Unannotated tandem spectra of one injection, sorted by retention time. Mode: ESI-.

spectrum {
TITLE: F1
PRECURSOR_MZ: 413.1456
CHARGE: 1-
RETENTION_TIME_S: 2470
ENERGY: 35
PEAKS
mz[340.2546]=999
mz[337.2269]=995
mz[253.9085]=921
mz[369.1374]=883
mz[390.7046]=827
mz[325.2919]=592
mz[383.1646]=484
mz[269.0495]=410
mz[247.0289]=375
mz[268.2433]=374
mz[386.2354]=341
mz[371.3708]=338
}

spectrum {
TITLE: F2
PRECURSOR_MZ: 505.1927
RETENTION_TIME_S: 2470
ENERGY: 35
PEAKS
mz[487.2141]=999
mz[445.1853]=769
mz[459.1877]=515
mz[175.0271]=428
mz[235.0355]=417
mz[387.2325]=211
mz[157.0038]=209
mz[343.1069]=207
mz[160.9247]=187
mz[329.1104]=172
mz[172.9788]=142
mz[469.3065]=125
mz[193.0764]=101
mz[337.2626]=95
}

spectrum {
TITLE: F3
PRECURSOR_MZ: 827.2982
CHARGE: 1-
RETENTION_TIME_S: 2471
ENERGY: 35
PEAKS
mz[651.3848]=999
mz[809.3543]=804
mz[783.3249]=643
mz[665.1589]=351
mz[808.3464]=301
mz[767.3193]=250
mz[795.5082]=208
mz[636.3788]=197
mz[745.3367]=157
mz[706.1765]=154
mz[782.5300]=150
mz[650.2496]=140
mz[765.4200]=137
mz[742.3782]=120
}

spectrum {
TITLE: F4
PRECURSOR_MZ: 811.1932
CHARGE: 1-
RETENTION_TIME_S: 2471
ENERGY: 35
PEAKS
mz[607.2757]=999
mz[769.1804]=745
mz[606.1251]=285
mz[605.2644]=195
mz[768.4385]=186
mz[795.3101]=139
mz[794.5192]=122
mz[633.3484]=93
mz[725.2198]=78
mz[637.3841]=73
mz[565.2476]=49
}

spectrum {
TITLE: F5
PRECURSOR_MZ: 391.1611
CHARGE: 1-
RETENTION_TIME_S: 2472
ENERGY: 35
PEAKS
mz[373.2732]=999
mz[345.1129]=333
mz[347.3235]=246
mz[229.0767]=223
mz[331.3008]=207
mz[213.1523]=201
mz[343.1326]=192
mz[361.2315]=108
mz[288.9501]=81
mz[211.0276]=75
mz[291.1685]=72
mz[128.9316]=66
mz[217.0484]=57
mz[226.9840]=53
}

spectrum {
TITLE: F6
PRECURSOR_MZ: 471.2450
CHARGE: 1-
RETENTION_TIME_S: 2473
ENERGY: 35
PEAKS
mz[427.3056]=999
mz[281.1011]=538
mz[453.3385]=430
mz[452.2329]=420
mz[383.1907]=335
mz[425.1941]=314
mz[193.1174]=219
mz[237.2642]=212
mz[321.2987]=185
mz[149.1017]=161
mz[308.3732]=160
mz[369.2951]=138
mz[339.2124]=133
mz[290.2827]=105
}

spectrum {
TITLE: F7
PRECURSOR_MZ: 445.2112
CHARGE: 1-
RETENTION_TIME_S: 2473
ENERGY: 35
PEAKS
mz[401.1545]=999
mz[399.0152]=903
mz[381.3688]=902
mz[361.1761]=549
mz[283.1511]=269
mz[427.3977]=230
mz[375.3292]=118
mz[387.0036]=103
mz[297.2112]=88
mz[313.3087]=82
mz[239.1414]=77
mz[385.2926]=76
mz[279.2935]=69
mz[431.1321]=66
}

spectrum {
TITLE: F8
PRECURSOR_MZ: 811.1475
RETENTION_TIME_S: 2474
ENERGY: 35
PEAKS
mz[605.1730]=999
mz[519.2352]=369
mz[723.0531]=348
mz[766.9819]=260
mz[561.2048]=161
}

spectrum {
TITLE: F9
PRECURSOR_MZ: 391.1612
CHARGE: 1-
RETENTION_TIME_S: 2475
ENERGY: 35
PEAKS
mz[373.1560]=999
mz[345.0784]=203
mz[359.1854]=156
mz[229.0168]=133
mz[349.3433]=125
mz[155.0258]=110
mz[238.0306]=105
mz[347.3268]=102
mz[158.9266]=102
mz[271.2738]=102
mz[179.1064]=89
mz[333.0231]=72
mz[363.2691]=68
mz[296.2298]=60
}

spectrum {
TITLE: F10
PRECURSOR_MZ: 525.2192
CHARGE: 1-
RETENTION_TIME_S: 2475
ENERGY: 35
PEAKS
mz[479.1893]=999
mz[199.1377]=584
mz[507.3456]=525
mz[155.1604]=210
mz[506.3804]=187
mz[464.2261]=160
mz[404.3481]=137
mz[343.1553]=121
mz[465.3148]=103
mz[482.2833]=100
mz[481.3760]=97
mz[393.3896]=97
mz[241.1552]=94
mz[363.2266]=94
}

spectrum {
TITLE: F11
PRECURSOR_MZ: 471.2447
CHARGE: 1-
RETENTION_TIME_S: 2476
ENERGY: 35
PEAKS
mz[427.3131]=999
mz[453.1581]=521
mz[425.2744]=435
mz[383.3058]=434
mz[452.3068]=325
mz[399.0620]=317
mz[365.1756]=296
mz[409.4000]=218
mz[411.2111]=211
mz[281.0841]=206
mz[149.0293]=160
mz[429.3719]=149
mz[381.1893]=148
mz[339.2209]=142
}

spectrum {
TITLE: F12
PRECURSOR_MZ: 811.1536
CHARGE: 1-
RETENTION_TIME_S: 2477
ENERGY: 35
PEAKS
mz[519.1451]=999
mz[723.1318]=846
mz[605.1721]=682
mz[767.0081]=443
mz[561.1425]=352
mz[766.3515]=80
mz[477.1733]=64
mz[602.9552]=62
mz[663.2043]=41
}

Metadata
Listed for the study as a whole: Petroselinum crispum, blank sample
Acquired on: LTQ-FT (Thermo Fisher Scientific)
Sample: cultivar: Paramount; organism: Petroselinum crispum; treatment: greenhouse grown, 34S labeled; tissue: shoot
Title: LC-MS analysis of parsley
